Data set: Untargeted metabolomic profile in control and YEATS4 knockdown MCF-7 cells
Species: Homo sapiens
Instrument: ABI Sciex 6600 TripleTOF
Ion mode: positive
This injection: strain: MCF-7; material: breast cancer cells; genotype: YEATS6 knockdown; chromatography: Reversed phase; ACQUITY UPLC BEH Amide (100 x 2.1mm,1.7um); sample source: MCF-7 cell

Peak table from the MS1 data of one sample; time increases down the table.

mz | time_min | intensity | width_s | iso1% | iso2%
718.569 | 2.18 | 2.7e5 | 4 | 40 | 21
728.554 | 2.19 | 2.2e4 | 6 | 56 | -
704.556 | 2.20 | 2.7e6 | 3 | 37 | 20
726.535 | 2.20 | 6.4e4 | 3 | 45 | -
702.536 | 2.20 | 5.8e4 | 4 | 45 | -
716.552 | 2.20 | 5.5e4 | 4 | 42 | -
692.554 | 2.21 | 8.7e4 | 4 | 45 | 11
690.536 | 2.22 | 2.7e4 | 4 | 44 | -
678.537 | 2.23 | 7.6e5 | 3 | 35 | 7
676.521 | 2.23 | 7.4e4 | 3 | 36 | -
688.522 | 2.23 | 4.4e4 | 3 | 40 | -
700.518 | 2.23 | 2.7e4 | 3 | 41 | -
252.119 | 2.27 | 1.4e5 | 5 | 10 | -
136.066 | 2.27 | 9.4e4 | 6 | 5 | -
339.303 | 2.29 | 2.9e4 | 3 | 20 | 3
230.257 | 2.30 | 1.4e5 | 4 | 13 | 1
318.313 | 2.30 | 1.7e4 | 4 | 19 | -
331.219 | 2.36 | 2.9e5 | 6 | 15 | 3
353.201 | 2.36 | 2.2e4 | 5 | 16 | 5
266.099 | 2.36 | 1.6e4 | 16 | - | -
428.391 | 2.37 | 2.2e4 | 5 | 23 | 4
426.376 | 2.40 | 1.0e5 | 5 | 24 | -
400.360 | 2.45 | 1.2e5 | 4 | 22 | 3
398.344 | 2.46 | 4.5e4 | 5 | 26 | -
136.067 | 2.50 | 3.8e6 | 6 | 5 | -
119.039 | 2.51 | 1.3e5 | 6 | 6 | -
436.373 | 2.51 | 3.0e4 | 6 | 25 | -
428.388 | 2.52 | 1.8e4 | 5 | - | -
426.374 | 2.53 | 7.2e4 | 3 | 25 | -
372.325 | 2.53 | 4.5e4 | 4 | 29 | -
456.340 | 2.53 | 2.5e4 | 3 | 24 | -
434.357 | 2.54 | 1.4e5 | 4 | 25 | -
725.587 | 2.54 | 4.5e4 | 3 | 50 | -
723.573 | 2.54 | 3.9e4 | 3 | 41 | -
508.397 | 2.55 | 2.6e4 | 4 | 22 | 8
703.606 | 2.57 | 1.6e5 | 3 | 35 | 15
701.590 | 2.57 | 1.1e5 | 3 | 39 | -
245.087 | 2.57 | 1.9e4 | 5 | 12 | -
689.590 | 2.57 | 1.6e4 | 5 | 39 | 15
331.219 | 2.58 | 3.8e5 | 3 | 17 | 4
400.359 | 2.58 | 9.1e4 | 3 | 25 | 3
113.038 | 2.59 | 1.6e5 | 5 | 4 | 1
408.341 | 2.59 | 1.0e5 | 4 | 18 | 3
675.573 | 2.59 | 9.8e4 | 3 | 34 | 10
398.343 | 2.59 | 4.2e4 | 3 | 26 | -
480.364 | 2.60 | 4.4e4 | 3 | 24 | 4
137.051 | 2.63 | 3.9e6 | 4 | 4 | -
110.038 | 2.63 | 3.6e4 | 5 | - | -
436.371 | 2.63 | 2.6e4 | 3 | 20 | -
273.095 | 2.63 | 2.2e4 | 4 | 17 | -
372.326 | 2.64 | 4.1e4 | 3 | 34 | -
159.033 | 2.65 | 2.0e5 | 5 | 9 | -
295.077 | 2.65 | 3.3e4 | 4 | 15 | -
175.007 | 2.65 | 2.0e4 | 5 | 7 | 10
250.114 | 2.65 | 1.8e4 | 4 | 15 | -
114.070 | 2.66 | 4.7e5 | 4 | 5 | -
404.160 | 2.67 | 1.7e5 | 5 | 21 | 3
703.603 | 2.67 | 2.9e4 | 4 | 36 | -
267.295 | 2.67 | 2.0e4 | 7 | - | -
701.588 | 2.67 | 1.8e4 | 4 | 56 | -
268.116 | 2.68 | 1.2e7 | 6 | 10 | 1
408.341 | 2.69 | 5.1e4 | 2 | 24 | 4
543.210 | 2.70 | 2.2e4 | 5 | 41 | 10
675.575 | 2.70 | 1.8e4 | 3 | 41 | -
550.409 | 2.73 | 5.6e4 | 4 | - | -
372.093 | 2.73 | 4.1e4 | 6 | 19 | -
544.361 | 2.73 | 2.7e4 | 3 | 24 | -
466.349 | 2.73 | 2.5e4 | 3 | 25 | -
494.343 | 2.76 | 1.1e5 | 6 | 35 | -
522.379 | 2.79 | 1.1e6 | 3 | 25 | 16
520.360 | 2.79 | 3.3e4 | 4 | 33 | -
598.412 | 2.79 | 2.5e4 | 3 | 41 | -
510.377 | 2.80 | 4.7e4 | 4 | 30 | 7
468.327 | 2.80 | 4.4e4 | 3 | 25 | -
144.085 | 2.80 | 2.5e4 | 3 | - | -
550.410 | 2.82 | 6.4e4 | 3 | 30 | -
146.122 | 2.82 | 5.9e4 | 3 | - | -
277.130 | 2.84 | 1.7e4 | 3 | 23 | -
524.392 | 2.85 | 1.7e5 | 3 | 24 | -
494.346 | 2.86 | 4.4e5 | 4 | 20 | -
522.379 | 2.87 | 9.8e5 | 3 | 25 | -
482.345 | 2.87 | 1.2e5 | 4 | 21 | 4
376.206 | 2.88 | 2.3e4 | 3 | 22 | -
508.360 | 2.89 | 2.8e4 | 9 | - | -
496.361 | 2.90 | 2.3e6 | 3 | 22 | 3
574.340 | 2.90 | 1.6e4 | 3 | 29 | 11
354.160 | 2.96 | 2.7e4 | 4 | 20 | 3
110.069 | 2.97 | 3.3e5 | 3 | - | -
480.330 | 2.97 | 2.1e5 | 4 | 21 | -
185.104 | 2.97 | 1.0e5 | 3 | 9 | -
82.072 | 2.97 | 2.7e4 | 3 | - | -
468.330 | 2.98 | 4.5e5 | 3 | 21 | 3
268.115 | 3.00 | 3.3e5 | 6 | - | -
454.313 | 3.01 | 1.5e5 | 3 | 22 | 3
452.296 | 3.04 | 5.9e4 | 3 | 19 | -
284.111 | 3.06 | 2.5e4 | 11 | 12 | -
275.154 | 3.21 | 6.6e4 | 4 | 11 | 3
112.054 | 3.22 | 2.0e4 | 4 | - | -
166.093 | 3.33 | 4.3e4 | 3 | - | -
295.141 | 3.33 | 3.8e4 | 3 | 13 | -
317.124 | 3.33 | 2.0e4 | 3 | 16 | -
260.197 | 3.39 | 2.0e5 | 3 | 13 | 1
269.100 | 3.39 | 1.2e5 | 5 | 12 | 2
137.051 | 3.40 | 7.2e5 | 5 | 4 | -
291.083 | 3.40 | 2.1e5 | 5 | 10 | 1
559.176 | 3.40 | 1.7e5 | 4 | 21 | 3
307.057 | 3.40 | 1.2e5 | 7 | 12 | 7
575.149 | 3.40 | 1.6e4 | 4 | 26 | 15
327.154 | 3.41 | 2.6e4 | 7 | 24 | 5
124.043 | 3.42 | 5.3e4 | 3 | - | -
256.975 | 3.47 | 3.3e4 | 26 | 6 | -
152.062 | 3.52 | 3.6e5 | 4 | 4 | -
174.046 | 3.52 | 9.9e4 | 4 | 4 | -
325.101 | 3.52 | 2.1e4 | 4 | 12 | -
190.020 | 3.52 | 2.0e4 | 4 | 5 | 7
135.035 | 3.52 | 1.7e4 | 4 | - | -
207.121 | 3.53 | 2.7e4 | 4 | - | -
170.123 | 3.55 | 1.8e4 | 4 | 9 | -
210.118 | 3.55 | 1.6e4 | 4 | 10 | 1
283.126 | 3.60 | 4.4e4 | 8 | 9 | -
265.115 | 3.61 | 6.2e4 | 7 | - | -
271.086 | 3.61 | 5.6e4 | 4 | 9 | 3
136.066 | 3.61 | 2.9e4 | 14 | - | -
170.019 | 3.62 | 1.8e4 | 9 | 5 | -
128.990 | 3.62 | 1.7e4 | 8 | 4 | -
154.047 | 3.67 | 3.8e5 | 3 | 6 | 28
118.069 | 3.67 | 2.3e4 | 3 | - | -
307.056 | 3.67 | 1.7e4 | 5 | 10 | -
200.056 | 3.68 | 4.2e5 | 3 | 8 | 29
246.181 | 3.71 | 2.5e6 | 3 | 10 | 1
187.102 | 3.71 | 3.6e4 | 3 | 7 | -
583.349 | 3.75 | 1.6e4 | 3 | 28 | -
487.201 | 3.76 | 3.4e5 | 3 | 17 | 3
244.103 | 3.76 | 1.2e5 | 3 | 10 | -
266.086 | 3.76 | 4.0e4 | 3 | 10 | -
509.182 | 3.76 | 2.4e4 | 3 | - | -
282.060 | 3.76 | 1.7e4 | 4 | - | -
112.055 | 3.77 | 1.4e5 | 4 | 4 | -
173.135 | 3.79 | 3.6e4 | 4 | 7 | -
244.163 | 3.86 | 2.3e4 | 3 | - | -
256.975 | 3.88 | 1.9e4 | 7 | - | -
572.162 | 3.91 | 2.2e4 | 3 | - | -
120.085 | 3.92 | 2.7e6 | 3 | 6 | -
166.093 | 3.92 | 1.1e6 | 3 | 8 | 1
103.057 | 3.92 | 2.4e5 | 3 | 8 | -
369.127 | 3.92 | 1.4e5 | 3 | 19 | 3
149.064 | 3.92 | 4.2e4 | 3 | 10 | -
264.065 | 3.92 | 3.8e4 | 7 | 15 | -
204.041 | 3.92 | 3.4e4 | 7 | - | -
131.053 | 3.92 | 3.2e4 | 3 | - | -
77.040 | 3.92 | 1.8e4 | 3 | 6 | -
611.175 | 3.92 | 1.6e4 | 3 | - | -
188.078 | 3.94 | 9.4e5 | 3 | 9 | 1
205.104 | 3.94 | 2.2e5 | 3 | 13 | -
146.064 | 3.94 | 6.8e4 | 3 | 9 | -
408.140 | 3.94 | 5.0e4 | 3 | 22 | -
159.096 | 3.94 | 3.5e4 | 3 | 14 | -
118.068 | 3.94 | 3.1e4 | 4 | - | -
144.085 | 3.94 | 2.8e4 | 3 | 12 | -
132.085 | 3.94 | 1.7e4 | 3 | 12 | -
232.164 | 3.96 | 5.6e6 | 4 | 9 | 1
463.320 | 3.96 | 8.3e4 | 3 | - | -
173.087 | 3.96 | 7.6e4 | 5 | 9 | -
254.145 | 3.96 | 1.6e4 | 4 | 12 | -
256.974 | 4.00 | 2.2e4 | 5 | 7 | -
335.141 | 4.04 | 2.5e4 | 9 | 18 | -
132.107 | 4.05 | 6.0e5 | 4 | 5 | -
86.099 | 4.05 | 4.5e5 | 4 | 4 | -
301.155 | 4.05 | 1.9e5 | 3 | 11 | 2
244.089 | 4.05 | 9.7e4 | 4 | 9 | -
230.079 | 4.05 | 7.8e4 | 7 | 8 | -
211.083 | 4.05 | 2.2e4 | 7 | - | -
470.203 | 4.05 | 2.0e4 | 4 | 24 | -
135.125 | 4.05 | 2.0e4 | 4 | - | -
235.605 | 4.05 | 1.6e4 | 4 | 20 | -
89.117 | 4.05 | 1.6e4 | 4 | 7 | -
222.105 | 4.05 | 1.6e4 | 4 | 11 | -
306.094 | 4.07 | 8.7e5 | 4 | 9 | 1
322.069 | 4.07 | 4.4e5 | 5 | 9 | 6
152.062 | 4.07 | 2.9e5 | 4 | 4 | -
284.111 | 4.07 | 1.7e5 | 4 | 9 | -
589.198 | 4.07 | 1.0e5 | 3 | 21 | 4
546.355 | 4.13 | 5.5e4 | 3 | 26 | -
158.122 | 4.13 | 2.8e4 | 4 | - | -
223.116 | 4.18 | 2.3e4 | 3 | 18 | -
256.975 | 4.19 | 2.2e4 | 9 | - | -
243.193 | 4.23 | 1.7e4 | 3 | 13 | 41
86.100 | 4.24 | 4.3e5 | 3 | 5 | -
132.107 | 4.24 | 4.2e5 | 3 | 5 | -
301.156 | 4.24 | 1.9e5 | 3 | 11 | -
470.204 | 4.24 | 2.3e4 | 3 | 19 | -
319.166 | 4.24 | 1.7e4 | 3 | - | -
235.605 | 4.24 | 1.6e4 | 3 | - | -
104.111 | 4.25 | 2.0e6 | 7 | 5 | -
221.195 | 4.25 | 1.7e5 | 4 | 12 | 1
118.090 | 4.26 | 2.7e5 | 3 | 5 | -
220.126 | 4.27 | 3.0e5 | 3 | - | -
242.108 | 4.27 | 3.6e4 | 3 | - | -
258.074 | 4.27 | 2.3e4 | 3 | 13 | -
202.115 | 4.27 | 2.2e4 | 3 | 10 | -
212.082 | 4.32 | 3.5e4 | 4 | 10 | -
218.148 | 4.34 | 4.2e6 | 4 | 9 | 1
159.070 | 4.34 | 8.6e4 | 4 | 10 | -
321.251 | 4.34 | 3.8e4 | 3 | 20 | 6
435.287 | 4.34 | 3.0e4 | 3 | 25 | -
150.063 | 4.37 | 1.6e5 | 4 | 5 | 5
133.036 | 4.37 | 1.3e5 | 4 | 6 | 4
337.069 | 4.37 | 4.5e4 | 3 | - | -
188.012 | 4.37 | 3.5e4 | 4 | - | -
248.035 | 4.37 | 3.5e4 | 4 | 11 | -
319.112 | 4.37 | 3.3e4 | 4 | 14 | -
140.006 | 4.42 | 2.5e4 | 20 | - | -
98.978 | 4.45 | 1.1e5 | 18 | - | -
256.975 | 4.45 | 4.1e4 | 17 | 6 | -
198.095 | 4.50 | 5.3e4 | 3 | 7 | -
414.016 | 4.59 | 5.5e4 | 4 | 11 | 13
288.995 | 4.59 | 4.9e4 | 4 | 5 | 8
163.975 | 4.59 | 4.5e4 | 5 | - | -
126.026 | 4.60 | 1.1e6 | 3 | 2 | 3
501.086 | 4.60 | 9.5e4 | 3 | 12 | 16
251.047 | 4.60 | 8.4e4 | 3 | 6 | 9
626.106 | 4.60 | 7.1e4 | 3 | 18 | 22
108.014 | 4.60 | 5.8e4 | 4 | - | -
395.041 | 4.60 | 3.7e4 | 3 | 32 | -
376.066 | 4.60 | 2.8e4 | 3 | 9 | -
751.129 | 4.60 | 2.4e4 | 3 | - | -
773.110 | 4.60 | 2.1e4 | 3 | 23 | 32
876.148 | 4.60 | 1.7e4 | 3 | 34 | 35
182.089 | 4.64 | 8.4e5 | 3 | 7 | -
136.081 | 4.64 | 6.5e5 | 3 | 6 | -
165.061 | 4.64 | 5.7e5 | 3 | 7 | 1
123.048 | 4.64 | 2.1e5 | 3 | - | -
119.053 | 4.64 | 1.3e5 | 3 | - | -
147.049 | 4.64 | 1.1e5 | 3 | 9 | -
91.057 | 4.64 | 5.2e4 | 3 | 6 | -
95.052 | 4.64 | 2.8e4 | 3 | 6 | -
401.119 | 4.64 | 2.3e4 | 2 | - | -
280.060 | 4.64 | 2.0e4 | 3 | 16 | -
345.056 | 4.64 | 1.6e4 | 3 | 11 | -
305.139 | 4.65 | 4.6e5 | 3 | 13 | 2
337.120 | 4.65 | 2.1e4 | 3 | 17 | -
72.084 | 4.66 | 4.0e5 | 4 | 4 | -
268.137 | 4.66 | 4.0e4 | 4 | - | -
349.085 | 4.66 | 3.3e4 | 4 | - | -
284.111 | 4.66 | 1.7e4 | 4 | - | -
273.122 | 4.66 | 1.7e4 | 4 | - | -
118.090 | 4.67 | 2.4e5 | 4 | - | -
285.087 | 4.67 | 7.3e4 | 3 | - | -
241.089 | 4.67 | 6.8e4 | 3 | 8 | -
130.054 | 4.67 | 4.3e4 | 3 | 6 | -
219.106 | 4.68 | 4.2e4 | 3 | - | -
401.255 | 4.68 | 1.6e4 | 4 | 24 | -
228.106 | 4.70 | 3.2e4 | 2 | - | -
229.164 | 4.71 | 8.8e4 | 3 | - | -
241.164 | 4.76 | 1.3e5 | 4 | 16 | -
85.030 | 4.76 | 3.3e4 | 4 | - | -
204.131 | 4.77 | 5.2e6 | 4 | 7 | 1
145.054 | 4.77 | 6.6e4 | 4 | 8 | -
407.254 | 4.77 | 4.8e4 | 3 | 24 | -
262.175 | 4.78 | 5.3e4 | 4 | 15 | -
188.080 | 4.82 | 7.8e4 | 8 | 9 | 5
309.150 | 4.82 | 6.8e4 | 7 | 20 | 5
116.075 | 4.85 | 1.2e6 | 7 | 5 | -
70.067 | 4.85 | 6.7e5 | 7 | 3 | -
384.160 | 4.85 | 4.8e4 | 3 | 18 | -
214.047 | 4.85 | 2.8e4 | 5 | - | -
269.091 | 4.86 | 5.8e4 | 4 | 12 | -
189.094 | 4.90 | 3.1e4 | 3 | - | -
120.106 | 4.93 | 1.8e4 | 11 | 8 | -
248.158 | 5.00 | 1.9e4 | 4 | 11 | -
191.989 | 5.05 | 1.7e4 | 4 | - | -
176.883 | 5.06 | 6.1e5 | 6 | 1 | 18
136.944 | 5.06 | 1.6e5 | 4 | 2 | 12
234.926 | 5.06 | 1.5e5 | 4 | 4 | 19
332.908 | 5.06 | 5.6e4 | 4 | 7 | 29
290.895 | 5.06 | 4.2e4 | 4 | - | -
94.932 | 5.06 | 3.3e4 | 9 | - | -
192.913 | 5.06 | 3.1e4 | 4 | - | -
372.844 | 5.06 | 3.0e4 | 4 | 6 | -
330.832 | 5.06 | 2.7e4 | 6 | 4 | -
470.826 | 5.06 | 2.4e4 | 4 | - | -
693.302 | 5.07 | 3.6e4 | 3 | 26 | 18
314.800 | 5.09 | 3.2e4 | 9 | - | -
232.850 | 5.09 | 1.8e4 | 9 | - | -
655.345 | 5.09 | 1.7e4 | 4 | 27 | 12
617.387 | 5.10 | 1.7e4 | 4 | 34 | 8
161.098 | 5.17 | 3.4e4 | 5 | 6 | 1
124.091 | 5.17 | 2.4e4 | 7 | 7 | -
516.337 | 5.18 | 3.3e4 | 3 | 22 | -
117.070 | 5.20 | 2.8e4 | 5 | - | -
116.074 | 5.22 | 6.1e4 | 15 | - | -
70.067 | 5.22 | 3.3e4 | 15 | 5 | -
120.106 | 5.22 | 1.8e4 | 20 | 6 | -
131.122 | 5.26 | 4.7e4 | 6 | 6 | -
114.095 | 5.26 | 4.4e4 | 6 | 6 | -
72.083 | 5.26 | 1.6e4 | 13 | 5 | -
417.263 | 5.30 | 2.6e5 | 3 | 17 | 2
187.115 | 5.30 | 7.0e4 | 4 | - | -
170.123 | 5.34 | 4.2e4 | 4 | 8 | -
722.804 | 5.35 | 1.8e4 | 3 | 68 | -
587.218 | 5.36 | 1.6e4 | 3 | 51 | -
110.031 | 5.38 | 2.1e4 | 3 | - | -
351.083 | 5.39 | 4.3e4 | 3 | 11 | 8
86.063 | 5.39 | 1.9e4 | 3 | - | -
203.147 | 5.41 | 5.9e4 | 4 | - | -
90.058 | 5.42 | 1.6e5 | 6 | - | -
170.038 | 5.43 | 2.3e4 | 5 | 9 | -
154.063 | 5.43 | 1.9e4 | 5 | - | -
132.081 | 5.44 | 3.4e6 | 5 | 4 | -
247.066 | 5.44 | 9.0e4 | 3 | 9 | -
263.156 | 5.44 | 7.9e4 | 4 | 13 | 2
114.069 | 5.45 | 3.4e4 | 5 | - | -
173.027 | 5.45 | 1.6e4 | 3 | - | -
351.083 | 5.48 | 1.7e4 | 3 | - | -
120.069 | 5.50 | 3.6e5 | 3 | 4 | -
74.062 | 5.50 | 1.8e5 | 3 | 3 | -
102.058 | 5.50 | 1.2e5 | 3 | 4 | -
188.110 | 5.50 | 4.6e4 | 3 | - | -
305.082 | 5.51 | 1.3e5 | 3 | - | -
162.119 | 5.52 | 4.0e5 | 3 | 6 | -
164.036 | 5.52 | 3.4e5 | 3 | 3 | -
327.065 | 5.52 | 3.4e4 | 2 | - | -
268.024 | 5.52 | 3.0e4 | 4 | - | -
387.090 | 5.52 | 2.9e4 | 3 | - | -
352.013 | 5.54 | 3.6e4 | 5 | - | -
184.101 | 5.55 | 1.1e5 | 5 | 6 | -
328.049 | 5.55 | 7.6e4 | 6 | 8 | -
134.023 | 5.55 | 3.5e4 | 8 | - | -
125.025 | 5.55 | 1.6e4 | 4 | - | -
226.997 | 5.56 | 1.5e5 | 7 | 4 | -
456.986 | 5.58 | 2.2e5 | 6 | 9 | -
104.996 | 5.58 | 2.1e5 | 7 | 2 | -
374.979 | 5.58 | 1.7e5 | 6 | 7 | -
298.037 | 5.58 | 4.4e4 | 7 | 12 | -
509.971 | 5.58 | 2.7e4 | 5 | 32 | -
762.048 | 5.58 | 2.6e4 | 5 | 30 | -
574.069 | 5.58 | 1.8e4 | 5 | 16 | -
796.992 | 5.58 | 1.6e4 | 4 | 64 | -
269.010 | 5.59 | 1.9e6 | 5 | 5 | 1
187.003 | 5.59 | 8.6e5 | 6 | 4 | 1
433.024 | 5.59 | 4.9e5 | 5 | 11 | 2
515.030 | 5.59 | 4.8e5 | 4 | 12 | 3
292.973 | 5.59 | 3.2e5 | 7 | 5 | 1
538.993 | 5.59 | 2.9e5 | 5 | 12 | -
597.037 | 5.59 | 2.6e5 | 4 | 17 | 3
621.000 | 5.59 | 2.3e5 | 5 | 15 | -
703.007 | 5.59 | 2.0e5 | 4 | 16 | -
679.045 | 5.59 | 1.7e5 | 4 | 19 | 5
351.017 | 5.59 | 1.6e5 | 5 | - | -
785.015 | 5.59 | 1.5e5 | 4 | 19 | -
761.050 | 5.59 | 1.1e5 | 4 | 25 | 7
867.021 | 5.59 | 1.0e5 | 4 | 21 | 7
644.962 | 5.59 | 8.9e4 | 5 | 11 | -
726.969 | 5.59 | 8.7e4 | 5 | 17 | -
808.976 | 5.59 | 7.7e4 | 5 | 18 | -
562.954 | 5.59 | 7.6e4 | 6 | 12 | -
843.060 | 5.59 | 7.4e4 | 4 | 30 | 9
949.029 | 5.59 | 6.9e4 | 4 | 24 | -
890.982 | 5.59 | 5.1e4 | 4 | 21 | -
925.067 | 5.59 | 4.4e4 | 4 | 31 | 10
579.995 | 5.59 | 4.2e4 | 4 | 13 | -
568.015 | 5.59 | 4.0e4 | 4 | 41 | -
972.988 | 5.59 | 3.9e4 | 4 | 28 | -
1007.072 | 5.59 | 3.3e4 | 4 | 40 | 12
1031.035 | 5.59 | 3.2e4 | 4 | 32 | -
632.979 | 5.59 | 3.1e4 | 4 | 44 | -
714.988 | 5.59 | 3.1e4 | 4 | 20 | -
550.972 | 5.59 | 3.0e4 | 4 | 11 | -
673.983 | 5.59 | 3.0e4 | 4 | 44 | -
662.002 | 5.59 | 2.9e4 | 4 | 42 | -
591.977 | 5.59 | 2.9e4 | 4 | 14 | -
650.024 | 5.59 | 2.8e4 | 4 | 17 | -
744.009 | 5.59 | 2.6e4 | 4 | 49 | -
755.990 | 5.59 | 2.5e4 | 4 | 18 | -
685.964 | 5.59 | 2.3e4 | 4 | 22 | -
603.958 | 5.59 | 2.2e4 | 5 | 41 | -
1054.997 | 5.59 | 2.2e4 | 4 | 34 | -
497.987 | 5.59 | 2.1e4 | 5 | 31 | -
609.018 | 5.59 | 2.1e4 | 4 | 49 | -
527.011 | 5.59 | 2.0e4 | 4 | 34 | -
732.033 | 5.59 | 2.0e4 | 4 | 54 | -
837.998 | 5.59 | 2.0e4 | 4 | 19 | -
767.972 | 5.59 | 2.0e4 | 4 | 46 | -
1137.002 | 5.59 | 1.7e4 | 4 | 28 | -
691.025 | 5.59 | 1.7e4 | 4 | 55 | -
826.016 | 5.59 | 1.6e4 | 4 | 52 | -
1113.039 | 5.59 | 1.6e4 | 4 | 38 | -
1089.080 | 5.59 | 1.6e4 | 4 | 41 | -
820.955 | 5.59 | 1.6e4 | 4 | 28 | -
473.015 | 5.59 | 1.6e4 | 5 | - | -
660.994 | 5.59 | 1.6e4 | 6 | - | -
480.947 | 5.60 | 5.9e4 | 6 | 10 | -
144.989 | 5.60 | 5.5e4 | 7 | - | -
496.978 | 5.60 | 3.9e4 | 7 | - | -
578.986 | 5.60 | 3.3e4 | 6 | - | -
832.938 | 5.60 | 3.1e4 | 6 | 22 | -
750.931 | 5.60 | 2.4e4 | 6 | 23 | -
521.950 | 5.60 | 2.0e4 | 6 | 15 | -
914.944 | 5.60 | 1.6e4 | 4 | 34 | -
332.966 | 5.61 | 4.9e4 | 7 | 6 | -
